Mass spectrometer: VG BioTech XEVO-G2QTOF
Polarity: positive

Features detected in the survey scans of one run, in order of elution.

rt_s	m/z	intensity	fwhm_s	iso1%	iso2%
525	141.986	1.4e2	2	-	-
525	128.105	1.3e2	2	-	-
525	472.316	1.3e2	3	-	-
525	142.123	2.2e2	3	-	-
525	171.143	1.5e2	2	-	-
525	450.185	1.4e2	2	-	-
526	297.239	2.9e2	2	-	-
526	127.111	1.2e2	4	-	-
526	633.291	1.3e2	2	-	-
526	335.200	1.2e2	3	-	-
526	130.048	2.5e2	4	-	-
526	397.253	1.3e2	4	-	-
527	455.274	5.1e2	1	-	-
527	415.275	3.9e2	3	-	-
527	419.260	2.7e2	4	-	-
527	90.505	4.6e2	2	-	-
527	223.990	2.2e2	2	-	-
527	147.930	1.9e2	3	-	-
527	169.082	1.3e2	2	-	-
527	213.186	1.3e2	4	-	-
527	295.221	1.2e2	2	-	-
527	188.960	2.4e2	3	-	-
527	450.178	1.3e2	2	64	-
527	397.263	1.3e2	2	-	-
527	141.980	1.3e2	1	-	-
528	455.281	6.6e2	3	46	9
528	419.252	1.7e2	3	-	-
528	102.033	1.4e2	6	-	-
528	171.149	1.3e2	1	-	-
528	501.336	1.2e2	4	-	-
528	113.017	2.6e2	9	-	-
528	131.533	1.5e2	2	-	-
528	190.956	1.4e2	7	-	-
528	500.331	1.7e2	2	-	-
528	449.109	1.5e2	4	-	-
528	158.964	1.8e2	3	-	-
530	158.960	3.3e2	4	-	-
530	438.273	2.3e2	5	-	-
530	500.338	2.8e2	1	-	-
530	143.955	1.2e2	1	-	-
530	160.098	1.2e2	4	-	-
530	451.245	4.2e2	4	42	-
530	156.990	1.7e2	6	-	-
530	140.995	1.4e2	3	-	-
531	281.246	2.0e2	9	-	-
531	451.256	3.8e2	2	-	-
531	139.989	3.3e2	1	-	-
531	94.044	2.5e2	1	-	-
531	169.976	1.4e2	4	-	-
531	149.932	1.2e2	4	-	-
532	449.674	1.6e2	2	-	-
532	297.238	2.6e2	2	-	-
532	142.123	2.2e2	3	-	-
532	251.133	1.4e2	2	-	-
532	90.506	4.5e2	3	-	-
532	195.993	1.5e2	6	-	-
533	186.987	1.6e2	2	-	-
533	110.020	2.8e2	10	-	-
533	279.234	2.1e2	2	-	-
533	102.033	1.5e2	3	-	-
533	284.908	1.2e2	1	-	-
533	111.521	5.1e2	1	-	-
533	163.037	1.7e2	2	-	-
533	227.198	1.6e2	2	-	-
534	140.993	1.3e2	1	-	-
534	190.957	1.5e2	2	-	-
534	451.253	1.5e2	1	-	-
534	171.150	1.2e2	1	-	-
534	156.992	1.6e2	3	-	-
535	132.530	1.2e2	1	-	-
535	141.984	1.9e2	2	-	-
535	335.192	1.2e2	2	-	-
535	184.985	5.5e2	12	-	-
535	169.084	2.4e2	4	-	-
535	439.282	1.9e2	1	-	-
535	130.049	1.7e2	2	-	-
535	251.138	2.1e2	1	-	-
535	186.953	1.5e2	2	-	-
535	160.096	1.5e2	3	-	-
536	131.534	1.6e2	4	-	-
536	101.069	1.3e2	1	-	-
536	279.230	2.2e2	3	-	-
536	295.229	1.4e2	2	-	-
536	171.147	2.1e2	1	-	-
536	91.503	2.1e2	1	-	-
537	163.038	2.1e2	3	-	-
537	227.201	1.3e2	2	-	-
537	160.984	1.2e2	1	-	-
537	140.993	1.3e2	2	-	-
537	153.127	1.2e2	2	-	-
538	188.957	2.2e2	6	-	-
538	112.516	1.4e2	4	-	-
538	381.082	1.2e2	5	-	-
538	182.959	1.9e2	3	-	-
538	90.503	1.8e2	1	-	-
539	130.047	1.4e2	3	-	-
541	110.017	2.4e2	4	-	-
541	141.984	1.7e2	3	-	-
541	190.956	1.6e2	6	-	-
541	169.087	2.2e2	3	-	-
541	267.173	3.4e2	5	-	-
542	498.323	3.2e2	3	-	-
542	435.254	3.0e2	1	-	-
542	113.013	1.8e2	2	-	-
542	451.247	1.1e2	4	-	-
542	139.988	3.6e2	7	-	-
542	458.179	1.8e2	5	-	-
542	499.318	1.8e2	3	-	-
542	223.985	1.4e2	6	-	-
543	186.984	1.9e2	4	-	-
543	143.957	1.3e2	2	-	-
543	184.987	4.4e2	5	-	-
543	90.502	2.5e2	2	-	-
543	147.931	2.0e2	8	-	-
543	163.039	1.5e2	4	-	-
543	457.177	4.4e2	2	-	-
543	297.246	1.7e2	3	-	-
543	190.960	1.2e2	6	-	-
544	457.189	5.4e2	2	-	-
544	478.290	4.8e2	1	-	-
544	281.248	3.6e2	1	-	-
544	186.980	2.4e2	5	-	-
544	169.083	1.4e2	2	-	-
544	142.121	2.5e2	1	-	-
544	267.178	2.3e2	4	-	-
544	140.995	2.2e2	2	-	-
544	121.064	1.4e2	2	-	-
544	435.254	1.2e2	2	-	-
544	176.091	1.6e2	2	-	-
544	149.931	1.5e2	6	-	-
545	131.534	2.3e2	1	-	-
545	479.289	1.8e2	2	-	-
545	167.014	1.2e2	1	-	-
545	498.316	1.5e2	2	-	-
545	169.088	1.9e2	2	-	-
545	171.148	1.2e2	4	-	-
545	281.253	1.2e2	3	-	-
545	109.520	1.2e2	2	-	-
546	479.303	2.3e2	2	-	-
546	284.332	2.1e2	3	-	-
546	255.233	1.5e2	2	-	-
546	148.056	1.4e2	3	-	-
546	213.189	1.2e2	3	-	-
546	188.955	1.2e2	2	-	-
546	457.183	3.6e2	3	-	-
546	190.954	1.7e2	3	-	-
547	91.503	2.0e2	5	-	-
547	452.241	1.7e2	2	-	-
547	163.036	1.7e2	7	-	-
548	140.997	1.3e2	3	-	-
548	156.990	1.8e2	3	-	-
550	110.019	3.2e2	3	-	-
550	99.511	1.6e2	3	-	-
550	381.080	1.2e2	5	-	-
550	200.200	2.7e2	5	-	-
550	497.296	2.5e2	3	-	-
550	149.928	1.3e2	7	-	-
550	186.976	1.3e2	4	-	-
551	261.220	3.8e2	5	-	-
551	553.272	5.7e2	3	-	-
551	335.258	4.2e2	3	-	-
551	286.129	1.4e2	2	-	-
551	279.225	1.4e2	5	-	-
551	532.357	2.0e2	3	-	-
551	169.085	1.6e2	2	-	-
551	188.958	1.3e2	6	-	-
552	158.961	2.7e2	9	-	-
552	186.984	2.5e2	5	-	-
552	277.142	1.6e2	2	-	-
552	281.247	1.3e2	6	-	-
552	279.239	1.3e2	3	-	-
552	90.507	3.4e2	5	-	-
552	497.312	2.4e2	3	-	-
552	94.046	1.5e2	3	-	-
552	553.291	2.3e2	4	-	-
553	151.034	1.4e2	4	-	-
553	165.979	1.3e2	2	-	-
553	553.281	2.5e2	3	-	-
553	611.158	1.8e2	1	-	-
553	188.960	1.7e2	3	-	-
553	227.196	1.6e2	2	-	-
553	297.245	1.4e2	3	-	-
553	533.349	1.2e2	2	-	-
553	130.049	1.7e2	10	-	-
554	112.518	3.6e2	4	-	-
554	110.018	2.6e2	1	-	-
554	456.677	2.3e2	2	-	-
554	279.236	1.9e2	8	-	-
554	109.519	1.2e2	4	-	-
554	457.188	1.6e2	2	-	-
554	223.985	1.6e2	3	-	-
554	156.988	1.4e2	2	-	-
554	186.977	2.4e2	2	-	-
554	223.990	1.3e2	1	-	-
555	131.535	1.6e2	4	-	-
555	188.957	1.9e2	2	-	-
555	128.107	1.4e2	2	-	-
555	113.017	3.8e2	2	-	-
555	156.992	1.8e2	1	-	-
555	297.243	1.6e2	1	-	-
